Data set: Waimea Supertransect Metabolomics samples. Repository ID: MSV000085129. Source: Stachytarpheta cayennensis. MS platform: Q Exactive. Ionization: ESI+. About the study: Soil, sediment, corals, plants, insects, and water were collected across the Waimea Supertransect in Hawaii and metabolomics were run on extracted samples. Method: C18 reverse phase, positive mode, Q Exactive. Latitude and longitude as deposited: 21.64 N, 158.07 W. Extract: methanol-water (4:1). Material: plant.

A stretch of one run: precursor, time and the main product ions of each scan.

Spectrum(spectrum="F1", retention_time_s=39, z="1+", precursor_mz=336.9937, mz_values=np.array([104.9684,164.9893,239.0261,257.0367,336.9933]), intensity_values=np.array([5,7,26,100,18]))

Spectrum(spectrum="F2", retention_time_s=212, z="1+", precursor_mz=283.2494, mz_values=np.array([84.0814,98.0969,126.1028,157.1449,283.2492]), intensity_values=np.array([1,8,22,13,100]))

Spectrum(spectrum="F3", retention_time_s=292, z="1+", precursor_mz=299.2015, mz_values=np.array([91.0549,93.0705,95.0861,105.0704,117.0703,129.0702,131.0859,143.0858,157.1015,169.1010,171.1166,197.1333,281.1909,299.2034]), intensity_values=np.array([30,25,100,28,48,62,25,39,36,26,32,25,25,97]))

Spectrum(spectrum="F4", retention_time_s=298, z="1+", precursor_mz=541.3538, mz_values=np.array([172.0283,190.0392,196.0275,200.0238,200.9528,214.0388,232.0493,237.0542,242.0338,260.0452,436.2737,482.2792,541.3503]), intensity_values=np.array([18,12,16,9,7,100,25,5,40,15,18,60,6]))

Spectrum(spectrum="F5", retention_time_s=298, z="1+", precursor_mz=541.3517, mz_values=np.array([154.0177,172.0278,190.0389,196.0279,200.0231,200.9530,214.0388,232.0494,242.0334,260.0444,394.2626,412.2722,436.2718,482.2798]), intensity_values=np.array([5,21,15,17,12,10,100,33,55,12,6,6,20,64]))

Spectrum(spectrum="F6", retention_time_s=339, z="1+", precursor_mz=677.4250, mz_values=np.array([99.0412,233.1162,291.1198,311.2214,389.1933,389.2357,407.2046,515.3265,521.3482,579.3524,677.4254]), intensity_values=np.array([2,5,14,6,39,3,18,4,4,6,100]))

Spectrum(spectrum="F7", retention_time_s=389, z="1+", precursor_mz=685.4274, mz_values=np.array([177.9313,207.1357,273.1101,287.1981,291.1207,308.8895,309.0346,317.2076,373.1967,391.2086,442.0259,493.4805,685.4287]), intensity_values=np.array([3,3,9,3,5,3,4,6,15,53,3,3,100]))

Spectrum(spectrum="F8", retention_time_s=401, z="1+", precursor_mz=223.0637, mz_values=np.array([96.9721,112.9675,126.0531,139.0620,140.9620,158.9721,209.0121,223.0638]), intensity_values=np.array([10,22,9,8,26,12,19,100]))

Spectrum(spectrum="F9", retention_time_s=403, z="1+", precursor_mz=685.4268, mz_values=np.array([211.0698,213.0506,287.1960,297.1096,315.1912,333.2016,333.2405,371.1861,379.1851,389.1953,397.1966,640.1191,667.4154,685.4277]), intensity_values=np.array([15,10,49,9,8,68,5,8,5,18,16,3,23,100]))

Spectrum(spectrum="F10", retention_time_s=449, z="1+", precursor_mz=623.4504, mz_values=np.array([235.1304,311.2193,335.2195,353.2303,623.4498]), intensity_values=np.array([17,48,100,7,81]))

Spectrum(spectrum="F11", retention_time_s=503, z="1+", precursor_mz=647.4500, mz_values=np.array([96.0769,112.1335,191.0676,207.1369,209.1152,242.9772,257.1166,275.1248,357.2036,375.2141,504.0394,547.0388,629.4393,647.4496]), intensity_values=np.array([5,5,34,7,5,5,15,26,43,45,6,6,9,100]))

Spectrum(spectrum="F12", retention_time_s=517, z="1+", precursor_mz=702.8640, mz_values=np.array([90.9771,158.9641,226.9515,294.9398,362.9260,430.9140]), intensity_values=np.array([35,46,100,4,16,6]))
